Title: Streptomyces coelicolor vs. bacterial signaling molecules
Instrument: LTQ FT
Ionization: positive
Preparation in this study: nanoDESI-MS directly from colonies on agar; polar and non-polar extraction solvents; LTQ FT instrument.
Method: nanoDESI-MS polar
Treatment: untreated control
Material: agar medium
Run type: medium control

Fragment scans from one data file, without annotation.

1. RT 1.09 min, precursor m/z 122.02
strong (>30%): 69.79 74.91 80.86 92.92 93.84 102.84 104.87
medium (5-30%): 73.84 94.89 103.80

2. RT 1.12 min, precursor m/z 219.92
strong (>30%): 201.03
medium (5-30%): 85.87 132.01 172.99 202.01
weak (<5%): 89.96 147.89

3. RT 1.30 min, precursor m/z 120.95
strong (>30%): 73.81 101.86
medium (5-30%): 71.77 92.80 102.80

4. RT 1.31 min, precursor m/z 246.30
strong (>30%): 85.90 128.96 147.89 180.97 226.97 228.06 229.02
medium (5-30%): 132.88 146.98 217.00

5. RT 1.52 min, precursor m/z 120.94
strong (>30%): 73.81 101.81
medium (5-30%): 71.79 92.83 102.82
weak (<5%): 74.75

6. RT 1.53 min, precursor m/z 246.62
strong (>30%): 128.94 147.92 228.05 229.03
medium (5-30%): 85.85 115.87 132.86 146.98 201.01 230.02

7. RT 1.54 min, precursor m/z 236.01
strong (>30%): 109.90 162.05 165.88 206.99
medium (5-30%): 137.92 166.92 189.93 208.08 216.99 218.00

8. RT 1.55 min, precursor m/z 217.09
strong (>30%): 136.92 148.88 188.92 189.95
medium (5-30%): 122.83 147.75 174.10 188.13 198.85 199.97

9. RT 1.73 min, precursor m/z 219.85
strong (>30%): 201.00
medium (5-30%): 85.87 132.05 172.98 201.99
weak (<5%): 71.79 89.86 118.04 129.90 149.13

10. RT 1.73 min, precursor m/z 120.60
strong (>30%): 73.81 101.83
medium (5-30%): 71.81 92.82 102.86

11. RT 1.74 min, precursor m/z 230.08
strong (>30%): 69.84 115.92 183.03
medium (5-30%): 114.87 159.01 181.01 183.95 210.96 212.00 213.03

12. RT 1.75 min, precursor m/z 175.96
strong (>30%): 59.86 115.86 156.98 157.93
medium (5-30%): 128.89 129.94 158.97

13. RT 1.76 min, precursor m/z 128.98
strong (>30%): 69.88 71.82
medium (5-30%): 59.98 83.84 87.87 111.85
weak (<5%): 110.73

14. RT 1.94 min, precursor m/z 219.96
strong (>30%): 200.99
medium (5-30%): 73.81 85.85 132.01 147.92 173.08 173.95 201.97
weak (<5%): 71.90 176.04

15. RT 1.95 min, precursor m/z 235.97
strong (>30%): 109.94 162.05 165.89 207.05
medium (5-30%): 137.87 166.99 189.94 208.02 217.02 218.01

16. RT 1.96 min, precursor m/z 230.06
strong (>30%): 69.84 115.90 183.03
medium (5-30%): 114.86 158.91 180.99 184.02 210.98 211.98 213.03

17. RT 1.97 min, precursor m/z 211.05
strong (>30%): 166.02 183.02 183.95
medium (5-30%): 69.90 167.14 194.01 195.01
weak (<5%): 168.84

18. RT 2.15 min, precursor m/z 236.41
strong (>30%): 109.90 161.97 165.96 207.05
medium (5-30%): 137.88 162.99 166.94 189.96 217.04 218.02

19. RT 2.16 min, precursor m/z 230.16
strong (>30%): 69.80 115.94 183.03
medium (5-30%): 114.91 158.91 180.95 183.99 210.98 212.01 213.00

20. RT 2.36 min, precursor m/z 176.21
strong (>30%): 59.82 115.88 156.96 157.93
medium (5-30%): 129.93 158.94
weak (<5%): 128.97

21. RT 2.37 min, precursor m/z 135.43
strong (>30%): 106.87 118.82
medium (5-30%): 85.82 86.85 88.94 90.81 107.90 116.90
weak (<5%): 72.94 117.90

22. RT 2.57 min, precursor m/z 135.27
strong (>30%): 85.88 86.84 87.79 115.82 118.86
medium (5-30%): 88.92 106.98 116.88
weak (<5%): 90.91 107.98

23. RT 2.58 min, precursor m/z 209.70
strong (>30%): 83.87 124.89 152.86 181.04 191.99
medium (5-30%): 69.80 111.96 163.91 165.92 182.02

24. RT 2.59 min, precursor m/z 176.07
strong (>30%): 59.82 115.92 156.94 157.91
medium (5-30%): 128.97 129.97 158.90

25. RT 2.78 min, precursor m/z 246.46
strong (>30%): 85.88 128.94 147.91 227.00 228.07 229.05
medium (5-30%): 132.94 146.97 181.00 216.97

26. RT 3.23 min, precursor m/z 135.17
strong (>30%): 85.86 87.87 115.81 118.84
medium (5-30%): 86.89 88.89 106.79 116.86
weak (<5%): 105.80

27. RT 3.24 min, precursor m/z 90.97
strong (>30%): 61.68
medium (5-30%): 61.11 71.87

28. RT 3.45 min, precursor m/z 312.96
strong (>30%): 131.97 197.00 294.09 295.14
medium (5-30%): 115.98 194.99 266.04 268.08 296.20 303.40

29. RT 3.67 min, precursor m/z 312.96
strong (>30%): 197.05 294.09 295.13
medium (5-30%): 194.98 215.03 266.04 267.03 268.05 285.20 296.07

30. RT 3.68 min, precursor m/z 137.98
strong (>30%): 110.02
medium (5-30%): 69.99 92.83 94.98 95.89 111.02 120.98 122.00
weak (<5%): 79.81 109.03
